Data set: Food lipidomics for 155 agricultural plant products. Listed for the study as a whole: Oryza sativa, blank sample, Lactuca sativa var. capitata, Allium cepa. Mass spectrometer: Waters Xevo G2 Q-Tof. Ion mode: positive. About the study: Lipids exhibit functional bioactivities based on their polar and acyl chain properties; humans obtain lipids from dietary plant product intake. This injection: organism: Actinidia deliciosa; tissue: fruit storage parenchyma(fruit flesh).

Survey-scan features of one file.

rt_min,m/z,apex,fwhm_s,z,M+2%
5.39,142.120,2.3e2,5,-,-
5.40,641.588,6.9e2,4,-,-
5.40,171.149,6.4e2,11,-,-
5.40,314.270,4.6e2,5,-,-
5.40,392.280,3.8e2,2,-,-
5.40,715.517,3.6e2,4,-,-
5.40,183.148,3.2e2,5,-,-
5.40,926.720,3.1e2,5,-,-
5.41,830.687,8.8e2,4,-,-
5.41,829.671,4.3e2,4,-,-
5.41,728.623,4.3e2,4,-,-
5.41,864.688,3.8e2,3,-,-
5.41,279.156,3.0e2,4,-,-
5.41,139.120,2.7e2,6,-,-
5.41,633.506,2.3e2,4,-,-
5.42,633.480,6.7e2,4,1,-
5.42,759.569,3.8e2,6,-,-
5.42,664.618,2.7e2,3,-,-
5.42,301.210,2.6e2,8,-,-
5.43,147.925,6.6e2,3,-,-
5.43,627.565,4.5e2,4,-,-
5.43,927.764,3.8e2,3,-,-
5.43,756.526,2.6e2,4,-,-
5.43,850.653,2.5e2,4,-,-
5.44,904.703,3.2e2,4,-,-
5.44,808.658,9.6e2,2,-,-
5.44,114.090,4.8e2,4,-,-
5.44,129.097,3.8e2,4,-,-
5.44,619.516,2.9e2,5,-,-
5.44,728.633,2.9e2,4,-,-
5.44,207.156,2.8e2,9,-,-
5.44,338.337,2.4e2,11,-,-
5.44,190.956,7.1e2,15,-,-
5.44,215.019,5.6e2,4,-,-
5.44,669.627,4.7e2,3,-,-
5.44,128.104,3.4e2,6,-,-
5.44,904.731,3.3e2,4,-,-
5.44,712.483,2.9e2,6,-,-
5.44,810.665,2.6e2,3,-,-
5.45,169.129,7.4e2,3,-,-
5.45,714.480,4.4e2,3,-,-
5.46,864.659,6.8e2,3,-,-
5.46,552.436,4.8e2,3,-,-
5.46,840.656,3.6e2,6,-,-
5.46,578.524,3.2e2,4,-,-
5.46,111.087,3.2e2,5,-,-
5.46,683.623,2.8e2,5,-,-
5.47,545.502,9.9e2,4,-,-
5.47,712.608,5.1e2,4,-,-
5.47,199.168,4.8e2,2,-,-
5.47,928.747,3.1e2,4,-,-
5.47,553.434,3.0e2,7,-,-
5.47,740.641,2.9e2,3,-,-
5.48,754.651,5.9e2,4,1,-
5.48,546.513,4.8e2,4,-,-
5.48,717.509,4.4e2,4,-,-
5.48,392.287,3.2e2,8,-,-
5.49,782.566,9.5e2,16,-,-
5.50,884.715,8.5e2,7,-,-
5.50,694.612,8.5e2,2,-,-
5.50,714.501,8.2e2,5,-,-
5.50,841.663,6.9e2,3,-,-
5.50,931.759,4.4e2,7,-,-
5.50,789.627,3.3e2,3,-,-
5.50,754.680,2.6e2,4,-,-
5.51,924.705,8.9e2,3,-,-
5.51,840.673,8.8e2,3,-,-
5.51,756.543,4.6e2,6,-,-
5.51,726.614,2.8e2,4,-,-
5.52,170.128,8.9e2,29,-,-
5.52,814.628,3.9e2,8,-,-
5.53,760.569,7.6e2,8,-,-
5.53,864.676,4.0e2,3,-,-
5.53,114.092,3.7e2,8,-,-
5.53,183.149,3.5e2,8,-,-
5.54,756.553,9.7e2,5,-,-
5.54,170.124,6.0e2,6,-,-
5.54,125.105,3.7e2,6,-,-
5.55,857.625,8.4e2,3,-,-
5.55,816.639,7.2e2,9,-,-
5.55,716.514,4.6e2,8,1,-
5.55,167.029,2.4e2,5,-,-
5.56,816.654,6.5e2,4,-,-
5.56,341.300,5.2e2,5,-,-
5.56,708.598,4.4e2,4,-,-
5.56,129.100,4.3e2,4,-,-
5.57,640.586,9.5e2,4,-,-
5.57,966.761,6.3e2,6,-,-
5.57,761.591,4.2e2,4,-,-
5.57,930.753,3.6e2,4,-,-
5.57,342.306,3.6e2,4,-,-
5.57,665.578,2.8e2,2,-,-
5.57,979.776,2.4e2,5,-,-
5.57,944.652,2.4e2,5,-,-
5.57,943.636,4.6e2,1,-,-
5.57,937.716,4.6e2,4,-,-
5.57,337.268,3.3e2,5,-,-
5.57,783.561,2.3e2,7,-,-
5.58,1039.809,7.5e2,3,-,-
5.58,937.732,7.2e2,4,-,-
5.58,782.580,5.3e2,4,-,-
5.58,978.751,3.2e2,3,-,-
5.59,992.739,8.3e2,6,-,-
5.59,789.618,6.5e2,5,-,-
5.59,215.014,5.8e2,4,-,-
5.59,111.091,5.7e2,26,-,-
5.59,139.121,4.7e2,3,-,-
5.60,714.492,6.6e2,3,-,-
5.60,993.760,5.1e2,5,1,-
5.60,952.752,3.5e2,4,-,-
5.60,1053.797,3.1e2,4,-,-
5.60,802.627,2.8e2,4,-,-
5.60,689.489,2.8e2,7,-,-
5.61,1038.794,1.0e3,6,-,-
5.61,706.625,5.4e2,7,-,-
5.61,912.674,4.3e2,7,-,-
5.61,669.545,3.3e2,2,-,-
5.61,759.577,3.3e2,4,-,-
5.61,719.544,3.0e2,7,-,-
5.62,928.665,7.4e2,8,-,-
5.62,911.685,6.6e2,5,1,-
5.62,691.496,4.2e2,5,-,-
5.62,670.642,3.6e2,5,-,-
5.62,951.781,2.3e2,4,-,-
5.63,626.575,8.3e2,4,-,-
5.63,780.548,4.9e2,4,-,-
5.63,979.732,4.3e2,7,-,-
5.63,868.672,3.8e2,5,-,-
5.64,169.133,6.9e2,12,-,-
5.64,760.583,6.6e2,11,-,-
5.64,935.739,5.0e2,4,-,-
5.64,829.678,4.8e2,12,-,-
5.64,1023.819,4.5e2,7,-,-
5.64,921.737,4.3e2,4,-,-
5.64,978.730,2.9e2,8,-,-
5.66,397.384,9.6e2,4,-,-
5.66,1044.773,9.4e2,6,1,30
5.66,147.930,8.9e2,18,-,-
5.66,934.755,6.7e2,7,-,-
5.66,392.292,6.0e2,4,-,-
5.66,910.756,4.0e2,6,-,-
5.66,978.765,3.7e2,5,-,-
5.66,910.711,3.5e2,5,-,-
5.66,575.484,2.7e2,6,-,-
5.67,896.731,8.5e2,8,-,-
5.67,976.768,5.9e2,6,-,-
5.67,868.710,5.6e2,7,-,-
5.67,926.735,5.4e2,8,-,-
5.67,718.524,4.2e2,6,-,-
5.67,423.272,3.1e2,4,-,-
5.67,183.146,2.8e2,8,-,-
5.67,1037.827,2.8e2,4,-,-
5.67,1036.849,2.6e2,5,-,-
5.67,943.738,2.4e2,4,-,-
5.68,868.695,7.3e2,5,1,-
5.68,916.564,4.8e2,8,1,-
5.68,822.672,4.0e2,4,-,-
5.68,942.746,3.6e2,4,-,-
5.68,841.720,3.5e2,6,-,-
5.68,817.669,3.1e2,7,-,-
5.68,338.339,2.9e2,7,-,-
5.68,450.352,2.4e2,8,-,-
5.69,875.618,6.7e2,4,1,-
5.69,841.681,6.4e2,6,-,-
5.69,714.507,6.4e2,3,-,-
5.69,427.375,4.1e2,3,-,-
5.69,802.660,3.6e2,6,-,-
5.69,883.733,3.4e2,2,-,-
5.69,920.702,3.2e2,3,1,-
5.70,215.014,9.8e2,3,-,-
5.70,843.703,5.3e2,3,-,-
5.70,945.538,4.3e2,3,-,-
5.70,927.765,3.7e2,6,-,-
5.70,787.583,3.5e2,3,-,-
5.70,946.567,2.5e2,7,-,-
5.70,338.331,2.4e2,4,-,-
5.71,943.569,6.0e2,7,-,-
5.72,391.275,9.7e2,6,-,-
5.72,338.348,4.2e2,2,-,-
5.72,870.681,3.6e2,3,-,-
5.73,786.604,9.5e2,3,-,-
5.73,828.684,7.6e2,9,-,-
5.73,711.673,4.8e2,2,-,-
5.73,199.171,2.6e2,6,-,-
5.73,761.592,3.9e2,2,-,-
5.73,171.144,3.5e2,4,-,-
5.73,155.119,3.1e2,4,-,-
5.74,690.505,6.4e2,7,-,-
5.74,695.455,3.0e2,3,-,-
5.74,899.746,8.1e2,2,-,-
5.74,896.710,7.3e2,3,-,-
5.74,665.591,5.0e2,2,-,-
5.74,114.089,2.8e2,13,-,-
5.74,118.083,2.8e2,2,-,-
5.74,188.956,7.1e2,8,-,-
5.74,128.107,3.7e2,12,-,-
5.74,866.694,3.3e2,4,-,-
5.74,125.101,2.7e2,2,-,-
5.75,826.640,5.2e2,4,-,-
5.75,980.764,2.8e2,3,-,-
